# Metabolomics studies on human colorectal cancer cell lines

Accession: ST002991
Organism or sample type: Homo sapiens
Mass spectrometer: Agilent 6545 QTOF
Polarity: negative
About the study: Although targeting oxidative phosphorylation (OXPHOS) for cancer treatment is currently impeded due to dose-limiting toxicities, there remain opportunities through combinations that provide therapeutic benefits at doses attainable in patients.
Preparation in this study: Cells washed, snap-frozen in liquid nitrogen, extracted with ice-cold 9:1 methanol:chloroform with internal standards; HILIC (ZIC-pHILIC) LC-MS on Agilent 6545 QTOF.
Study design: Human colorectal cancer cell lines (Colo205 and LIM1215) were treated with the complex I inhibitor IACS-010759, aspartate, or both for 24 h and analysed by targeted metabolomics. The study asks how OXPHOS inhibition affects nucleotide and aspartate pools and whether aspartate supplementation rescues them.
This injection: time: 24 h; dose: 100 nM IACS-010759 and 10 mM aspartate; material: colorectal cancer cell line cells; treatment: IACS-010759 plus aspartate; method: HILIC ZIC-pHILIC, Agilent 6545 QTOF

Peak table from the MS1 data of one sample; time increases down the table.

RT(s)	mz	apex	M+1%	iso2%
166	237.143	4.4e3	-	-
167	87.007	7.1e3	-	-
167	498.953	6.6e3	-	-
167	87.018	3.7e3	-	-
168	131.028	5.2e3	-	-
169	807.990	2.8e3	-	-
170	207.995	2.7e3	-	-
171	174.024	2.5e3	-	-
171	209.008	2.1e3	-	-
172	130.017	8.6e3	-	-
172	218.014	3.6e3	-	-
173	218.993	8.2e3	-	-
173	436.110	3.1e3	-	-
173	130.031	4.5e3	-	-
176	560.901	6.0e3	-	-
176	498.978	3.8e3	-	-
178	352.076	1.0e4	25	-
178	434.122	2.5e3	-	-
179	86.011	8.3e3	-	-
179	120.053	4.2e3	-	-
179	339.924	3.8e3	-	-
180	128.022	7.3e3	-	-
180	128.035	4.0e3	-	-
180	603.987	2.7e3	-	-
180	329.114	2.7e3	-	-
180	373.104	2.4e3	-	-
181	126.905	4.0e3	-	-
181	126.919	2.4e3	-	-
181	94.005	2.2e3	-	-
181	191.017	2.1e3	-	-
182	208.023	2.7e3	-	-
182	188.035	2.3e3	-	-
183	238.127	3.1e3	-	-
184	115.921	2.4e3	-	-
184	373.082	4.2e3	-	-
185	120.053	4.0e3	-	-
185	250.976	2.8e3	-	-
186	444.996	3.9e3	-	-
186	99.045	2.9e3	-	-
186	944.938	2.3e3	-	-
187	904.617	3.0e3	-	-
188	90.021	3.5e3	-	-
188	817.499	3.5e3	-	-
188	281.002	3.2e3	-	-
189	594.989	2.8e3	-	-
189	439.377	2.0e3	-	-
190	394.997	3.3e3	-	-
190	340.205	2.3e3	-	-
190	295.003	2.0e3	-	-
191	712.987	3.7e3	-	-
191	535.281	3.3e3	-	-
191	894.942	3.2e3	-	-
191	711.475	3.0e3	-	-
191	798.539	2.4e3	-	-
191	732.491	2.0e3	-	-
192	591.372	2.4e3	-	-
192	719.486	4.8e3	-	-
192	713.523	4.8e3	-	-
192	906.628	4.0e3	58	-
192	771.513	3.8e3	-	-
192	118.016	2.6e3	-	-
192	430.972	2.4e3	-	-
192	705.481	2.2e3	-	-
192	309.300	2.2e3	-	-
193	791.481	5.3e3	-	-
193	711.977	2.5e3	-	-
193	700.984	2.3e3	-	-
194	875.557	7.2e3	-	-
194	901.578	5.1e3	-	-
194	490.304	3.4e3	-	-
194	685.463	3.4e3	63	-
194	759.510	3.2e3	-	-
194	1175.769	2.8e3	-	-
194	914.579	8.9e3	-	-
194	745.498	7.8e3	-	-
194	908.536	5.6e3	-	-
194	1191.765	5.2e3	83	-
194	797.538	3.8e3	-	-
194	900.589	3.2e3	-	-
194	727.000	3.2e3	59	-
194	733.507	2.8e3	-	-
194	698.969	2.4e3	-	-
194	393.767	2.3e3	-	-
194	711.508	2.2e3	-	-
194	707.494	2.1e3	-	-
195	713.501	6.2e3	75	-
195	699.979	5.8e3	-	-
195	832.506	5.4e3	-	-
195	784.512	4.8e3	-	-
195	395.243	4.4e3	-	-
195	383.351	2.8e3	-	-
195	732.500	2.3e3	-	-
195	657.429	2.2e3	-	-
196	712.484	5.8e3	-	-
196	563.502	4.8e3	-	-
196	495.245	4.4e3	44	-
196	937.576	2.4e3	-	-
196	283.110	2.0e3	-	-
196	873.602	1.0e4	-	-
196	339.223	7.6e3	-	-
196	878.596	6.3e3	-	-
196	902.580	2.9e3	84	-
196	939.590	2.0e3	-	-
197	855.502	9.5e3	52	-
197	473.398	8.8e3	40	-
197	656.423	8.1e3	-	-
197	899.583	6.6e3	-	-
197	831.500	5.9e3	-	-
197	877.572	4.6e3	-	-
197	644.595	4.1e3	-	-
197	632.593	4.1e3	41	-
197	672.612	3.6e3	-	-
197	908.633	2.7e3	-	-
197	673.622	2.7e3	-	-
197	66.020	2.6e3	-	-
197	687.502	2.5e3	-	-
197	903.637	2.2e3	-	-
198	828.575	7.8e3	-	-
198	671.464	5.3e3	-	-
198	533.386	4.2e3	48	-
198	421.250	4.1e3	-	-
198	737.489	4.1e3	-	-
198	561.503	3.5e3	-	-
198	782.575	3.2e3	-	-
198	395.266	2.7e3	-	-
198	283.205	2.7e3	-	-
198	367.356	2.7e3	-	-
198	924.623	2.2e3	-	-
199	898.598	8.9e3	-	-
199	800.555	6.7e3	-	-
199	880.599	5.7e3	-	-
199	421.225	5.7e3	-	-
199	771.513	4.2e3	-	-
199	879.590	3.8e3	-	-
199	737.522	3.5e3	-	-
199	508.498	2.8e3	-	-
199	280.263	2.6e3	-	-
199	395.388	2.6e3	-	-
199	923.610	2.3e3	-	-
199	921.600	2.3e3	-	-
199	673.483	1.0e4	45	27
199	727.539	9.1e3	-	-
199	841.540	9.0e3	-	-
199	729.557	8.2e3	-	-
199	634.640	5.7e3	-	-
199	758.497	4.8e3	-	-
199	632.627	4.4e3	52	-
199	622.609	4.3e3	-	-
199	731.539	3.5e3	-	-
199	660.625	3.5e3	-	-
199	904.646	3.0e3	62	-
199	825.548	2.3e3	-	-
199	692.638	2.1e3	-	-
200	325.204	1.0e4	-	-
200	824.657	7.4e3	-	-
200	856.601	6.3e3	-	-
200	674.631	5.7e3	-	-
200	253.235	5.4e3	-	-
200	754.565	4.8e3	-	-
200	882.610	4.0e3	-	-
200	900.611	3.8e3	-	-
200	686.504	3.6e3	-	-
200	340.202	3.4e3	-	-
200	706.484	3.2e3	-	-
200	522.515	3.0e3	-	-
200	530.489	2.7e3	-	-
200	685.497	2.7e3	-	-
200	785.518	2.7e3	-	-
200	311.315	2.3e3	-	-
201	534.487	9.1e3	-	-
201	130.993	8.8e3	-	-
201	634.611	8.7e3	-	-
201	877.621	6.3e3	-	-
201	855.586	5.0e3	-	-
201	591.580	4.8e3	-	-
201	801.559	4.6e3	-	-
201	851.582	4.5e3	-	-
201	688.490	4.1e3	-	-
201	592.579	3.6e3	-	-
201	651.642	3.2e3	-	-
201	665.623	2.6e3	-	-
201	312.192	2.2e3	-	-
201	823.580	9.1e3	-	-
201	852.573	8.8e3	50	-
201	666.637	7.8e3	-	-
201	564.548	7.3e3	29	-
201	734.508	5.0e3	-	-
201	618.579	4.8e3	49	-
201	311.294	4.7e3	-	-
201	824.562	4.1e3	-	-
201	890.674	4.0e3	-	-
201	922.615	3.4e3	-	-
201	687.519	2.8e3	-	-
201	618.608	2.6e3	-	-
201	711.492	2.3e3	-	-
201	644.621	2.3e3	-	-
201	339.347	2.1e3	-	-
202	698.503	7.7e3	-	-
202	662.641	4.8e3	-	-
202	902.640	4.2e3	56	-
202	825.662	4.2e3	-	-
202	920.603	4.1e3	-	-
202	645.449	4.1e3	45	-
202	904.654	2.8e3	-	-
202	635.643	2.7e3	-	-
202	645.598	2.7e3	-	-
202	811.677	2.6e3	-	-
202	696.492	2.5e3	-	-
202	731.570	2.4e3	-	-
202	353.208	2.1e3	-	-
203	699.551	8.0e3	-	-
203	826.558	6.7e3	-	-
203	770.597	6.1e3	-	-
203	309.278	6.0e3	-	-
203	831.593	5.6e3	-	-
203	419.254	5.3e3	-	-
203	664.623	5.0e3	-	-
203	712.505	4.8e3	-	-
203	508.471	4.7e3	-	-
203	339.325	4.5e3	-	-
203	522.485	4.5e3	-	-
203	851.555	4.1e3	-	-
203	647.463	2.9e3	-	-
203	601.510	2.4e3	-	-
203	356.261	2.3e3	-	-
203	854.586	9.5e3	-	-
203	659.507	8.1e3	48	-
203	808.549	7.6e3	-	-
203	529.486	6.5e3	-	-
203	858.615	5.5e3	-	-
203	312.172	5.1e3	-	-
203	812.659	5.0e3	-	-
203	829.577	4.7e3	-	-
203	265.166	3.7e3	-	-
203	697.483	3.6e3	-	-
203	675.636	3.1e3	-	-
203	784.609	2.9e3	69	-
203	304.235	2.4e3	-	-
203	307.263	2.1e3	-	-
204	779.564	1.0e4	-	-
204	752.549	1.0e4	50	-
204	736.514	7.6e3	52	-
204	808.596	7.1e3	44	-
204	265.147	6.9e3	-	-
204	305.247	5.5e3	-	-
204	112.986	5.2e3	-	-
204	326.187	5.0e3	-	-
204	555.271	4.0e3	-	-
204	112.999	3.0e3	-	-
204	305.268	2.9e3	-	-
204	703.530	2.4e3	-	-
204	711.477	2.3e3	-	-
205	830.591	1.0e4	-	-
205	650.638	9.1e3	-	-
205	315.136	8.0e3	-	-
205	194.988	7.8e3	-	-
205	621.600	7.7e3	-	-
205	282.251	7.1e3	-	-
205	756.580	6.9e3	53	76
205	739.513	5.4e3	-	-
205	489.300	4.9e3	-	-
205	810.671	4.5e3	-	-
205	554.513	2.7e3	-	-
205	580.512	2.2e3	-	-
205	798.642	8.5e3	-	-
205	725.520	7.6e3	-	-
205	730.547	6.6e3	-	-
205	741.534	5.8e3	-	-
205	635.614	4.9e3	60	-
205	279.232	4.6e3	-	-
205	827.560	4.0e3	-	-
205	309.239	2.9e3	-	-
205	508.498	2.7e3	-	-
205	783.591	2.3e3	-	-
205	606.612	2.3e3	-	-
205	852.666	2.1e3	-	-
206	297.152	8.5e3	-	-
206	672.490	6.1e3	-	-
206	712.484	5.1e3	-	-
206	712.523	4.8e3	-	-
206	321.217	4.6e3	-	-
206	315.156	4.1e3	-	-
206	755.569	3.9e3	-	-
206	667.639	3.5e3	-	-
206	638.607	3.0e3	-	-
206	301.235	3.0e3	-	-
206	550.517	2.8e3	-	-
207	303.253	4.7e3	-	-
207	782.643	4.1e3	-	-
207	688.488	4.0e3	-	-
207	144.992	3.8e3	-	-
207	309.300	3.4e3	-	-
207	732.549	3.4e3	62	-
207	277.145	3.3e3	-	-
207	813.661	3.1e3	-	-
207	285.241	3.0e3	-	-
207	326.207	2.5e3	-	-
207	719.520	2.4e3	-	-
207	370.299	2.3e3	-	-
207	321.240	2.7e3	-	-
207	656.451	2.3e3	-	-
207	430.357	2.2e3	-	-
208	61.010	5.2e3	-	-
208	370.277	4.4e3	-	-
208	891.676	2.8e3	-	-
208	367.356	2.4e3	-	-
208	590.621	2.4e3	-	-
208	796.658	2.4e3	-	-
208	279.252	2.2e3	-	-
209	417.094	9.2e3	27	-
209	285.221	4.7e3	-	-
209	284.287	4.6e3	-	-
209	676.656	3.6e3	-	-
209	686.517	3.5e3	-	-
209	696.486	2.8e3	-	-
209	688.520	2.8e3	-	-
209	910.642	2.3e3	-	-
209	416.088	2.1e3	-	-
209	429.354	6.1e3	-	-
209	737.525	3.2e3	-	-
209	342.245	3.0e3	-	-
209	663.644	2.9e3	-	-
209	712.625	2.6e3	-	-
209	437.258	2.6e3	-	-
209	580.511	2.0e3	-	-
210	875.670	1.0e4	79	-
210	303.232	9.3e3	-	-
210	309.220	7.4e3	-	-
210	327.253	6.4e3	-	-
210	329.248	5.6e3	-	-
210	301.216	4.6e3	-	-
210	534.558	3.5e3	-	-
210	120.053	2.8e3	-	-
210	643.489	2.8e3	-	-
210	419.276	2.8e3	-	-
210	254.219	2.5e3	-	-
210	644.984	2.0e3	-	-
211	828.685	5.9e3	43	-
211	328.234	4.5e3	-	-
211	800.653	4.4e3	-	-
211	591.612	3.1e3	-	-
211	718.561	2.7e3	-	-
211	783.645	2.6e3	-	-
211	509.286	2.3e3	-	-
211	626.542	2.1e3	-	-
211	227.201	4.1e3	-	-
211	361.259	4.0e3	-	-
211	358.240	2.9e3	-	-
211	269.247	2.6e3	-	-
211	328.254	2.5e3	-	-
211	618.479	2.4e3	-	-
212	323.170	8.7e3	-	-
212	256.236	8.0e3	-	-
212	881.545	7.9e3	-	-
212	563.578	5.4e3	-	-
212	712.514	4.9e3	-	-
212	195.005	4.4e3	-	-
212	279.179	4.2e3	-	-
212	600.502	3.9e3	-	-
212	652.627	2.7e3	-	-
212	271.227	2.4e3	-	-
212	814.665	2.3e3	-	-
213	616.469	9.6e3	-	-
213	279.159	9.1e3	-	-
213	711.622	4.7e3	-	-
213	209.154	3.7e3	-	-
213	227.219	2.0e3	-	-
213	61.020	2.5e3	-	-
214	799.645	4.9e3	-	-
214	207.139	4.6e3	-	-
214	324.152	3.4e3	-	-
215	295.177	6.9e3	-	-
215	277.144	6.3e3	-	-
215	277.164	3.3e3	-	-
215	235.188	2.8e3	-	-
215	759.567	2.4e3	-	-
215	207.156	2.2e3	-	-
215	295.154	9.2e3	22	-
215	851.590	4.2e3	-	-
215	771.604	2.9e3	-	-
215	331.000	2.5e3	-	-
215	562.589	2.3e3	-	-
215	801.658	2.3e3	-	-
216	599.500	9.6e3	-	-
216	267.159	8.3e3	-	-
216	236.105	7.8e3	-	-
216	642.484	2.6e3	-	-
216	247.169	2.4e3	-	-
217	221.172	6.8e3	-	-
217	474.308	5.0e3	-	-
217	429.379	3.2e3	-	-
217	199.170	3.1e3	-	-
217	473.423	3.0e3	-	-
217	258.153	2.7e3	-	-
217	635.642	2.2e3	-	-
217	244.155	8.0e3	-	-
217	247.452	3.2e3	-	-
217	265.174	3.1e3	-	-
217	857.601	3.0e3	-	-
217	550.516	2.3e3	-	-
